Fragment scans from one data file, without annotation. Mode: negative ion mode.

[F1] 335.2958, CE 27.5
# Big peaks [>33%]
335.2960
# Small peaks [<8%]
135.9944, 139.0995, 178.9594

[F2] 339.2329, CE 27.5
# Big peaks [>33%]
163.1127, 339.2330

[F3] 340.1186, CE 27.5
# Big peaks [>33%]
61.9884

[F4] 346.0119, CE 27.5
# Big peaks [>33%]
59.0139, 61.9884
# Mid-size peaks [8-33%]
201.0255, 202.0275, 203.0229, 204.0002
# Small peaks [<8%]
60.0173, 61.0182, 161.0122, 204.0270

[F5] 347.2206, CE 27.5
# Big peaks [>33%]
265.2173
# Mid-size peaks [8-33%]
59.0138, 347.2209
# Small peaks [<8%]
266.2202, 271.2283

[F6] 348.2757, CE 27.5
# Big peaks [>33%]
59.0138

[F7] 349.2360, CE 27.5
# Big peaks [>33%]
267.2331
# Mid-size peaks [8-33%]
59.0138, 349.2365
# Small peaks [<8%]
268.2369

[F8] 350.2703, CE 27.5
# Big peaks [>33%]
88.0403, 350.2702

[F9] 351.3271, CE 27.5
# Big peaks [>33%]
351.3270
# Small peaks [<8%]
59.0137, 151.9708, 168.0330

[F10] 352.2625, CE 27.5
# Big peaks [>33%]
59.0137, 61.9881, 64.3416, 68.1206, 77.3020, 113.6542, 116.9281, 128.3534, 322.4469

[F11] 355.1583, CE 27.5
# Big peaks [>33%]
99.9257, 116.9285, 355.1585
# Mid-size peaks [8-33%]
115.9206
# Small peaks [<8%]
84.9385, 88.0402, 100.9336, 117.9287

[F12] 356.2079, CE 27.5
# Big peaks [>33%]
61.9883

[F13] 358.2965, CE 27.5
# Big peaks [>33%]
59.0139

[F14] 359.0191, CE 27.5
# Big peaks [>33%]
116.9284
# Mid-size peaks [8-33%]
99.9256
# Small peaks [<8%]
59.0139, 117.0558, 117.9287

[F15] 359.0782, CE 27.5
# Big peaks [>33%]
61.9883
# Small peaks [<8%]
134.0472

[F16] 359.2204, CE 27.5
# Big peaks [>33%]
277.2173
# Mid-size peaks [8-33%]
59.0138, 359.2206

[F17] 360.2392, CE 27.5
# Big peaks [>33%]
61.9883

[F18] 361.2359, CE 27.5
# Big peaks [>33%]
279.2329
# Mid-size peaks [8-33%]
59.0138, 361.2364
# Small peaks [<8%]
280.2363

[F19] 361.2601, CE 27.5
# Big peaks [>33%]
59.0139

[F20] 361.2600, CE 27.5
# Big peaks [>33%]
59.0138

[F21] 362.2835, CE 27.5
# Big peaks [>33%]
280.2366
# Mid-size peaks [8-33%]
59.0137, 61.9883, 97.1307, 116.9283, 231.7509, 250.7404

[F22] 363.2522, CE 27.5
# Big peaks [>33%]
281.2487
# Mid-size peaks [8-33%]
59.0138, 363.2521

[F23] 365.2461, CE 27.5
# Big peaks [>33%]
61.9883
# Mid-size peaks [8-33%]
71.0139, 116.9286, 145.8964, 249.0360

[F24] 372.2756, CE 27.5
# Big peaks [>33%]
50.1914, 59.0138, 98.4117, 123.1852, 135.6319, 144.6149, 275.8916, 361.6040

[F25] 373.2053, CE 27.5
# Big peaks [>33%]
277.2172

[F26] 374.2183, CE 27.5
# Big peaks [>33%]
61.9884
# Mid-size peaks [8-33%]
59.0139, 217.0029
# Small peaks [<8%]
174.9925

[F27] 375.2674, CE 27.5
# Big peaks [>33%]
99.9258, 100.9259, 120.8969
# Mid-size peaks [8-33%]
115.9206, 116.9287, 118.8998, 119.8998, 134.8947, 135.9027, 136.9026, 137.8996, 255.2327, 338.1561, 339.1579
# Small peaks [<8%]
61.9885, 75.0089, 101.9242, 116.9213, 117.9287, 135.8937, 150.0963, 161.9760, 163.1122, 196.0462, 224.8152

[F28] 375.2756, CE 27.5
# Big peaks [>33%]
163.1125, 339.2332
# Mid-size peaks [8-33%]
291.0921, 359.1536
# Small peaks [<8%]
67.9376, 89.0324, 92.1168, 153.0963, 214.1826

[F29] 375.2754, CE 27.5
# Big peaks [>33%]
59.0139

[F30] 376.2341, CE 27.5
# Big peaks [>33%]
61.9883

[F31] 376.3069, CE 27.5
# Big peaks [>33%]
59.0139

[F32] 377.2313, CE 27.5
# Big peaks [>33%]
59.0139, 295.2279, 377.2310
# Mid-size peaks [8-33%]
195.1389, 277.2171
# Small peaks [<8%]
113.0972, 179.1439, 183.1382

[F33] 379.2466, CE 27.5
# Big peaks [>33%]
297.2435
# Mid-size peaks [8-33%]
59.0138, 379.2469
# Small peaks [<8%]
317.2099, 319.2253

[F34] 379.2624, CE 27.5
# Big peaks [>33%]
167.0314, 190.1335, 219.0748, 236.7420

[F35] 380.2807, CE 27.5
# Big peaks [>33%]
59.0139

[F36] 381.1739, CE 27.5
# Big peaks [>33%]
99.9257, 116.9285, 381.1741
# Mid-size peaks [8-33%]
115.9207
# Small peaks [<8%]
100.9336

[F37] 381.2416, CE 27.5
# Big peaks [>33%]
59.0137, 98.1345, 125.0083, 171.0160, 244.7653

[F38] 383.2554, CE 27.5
# Big peaks [>33%]
61.9883
# Small peaks [<8%]
59.0139

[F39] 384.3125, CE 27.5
# Big peaks [>33%]
59.0138

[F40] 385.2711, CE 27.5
# Big peaks [>33%]
61.9884
# Small peaks [<8%]
59.0138

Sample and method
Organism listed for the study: Triticum aestivum
Instrument: Q Exactive
Project: Reference metabolome of Triticum aestivum, several tissues, redundant spectra removed
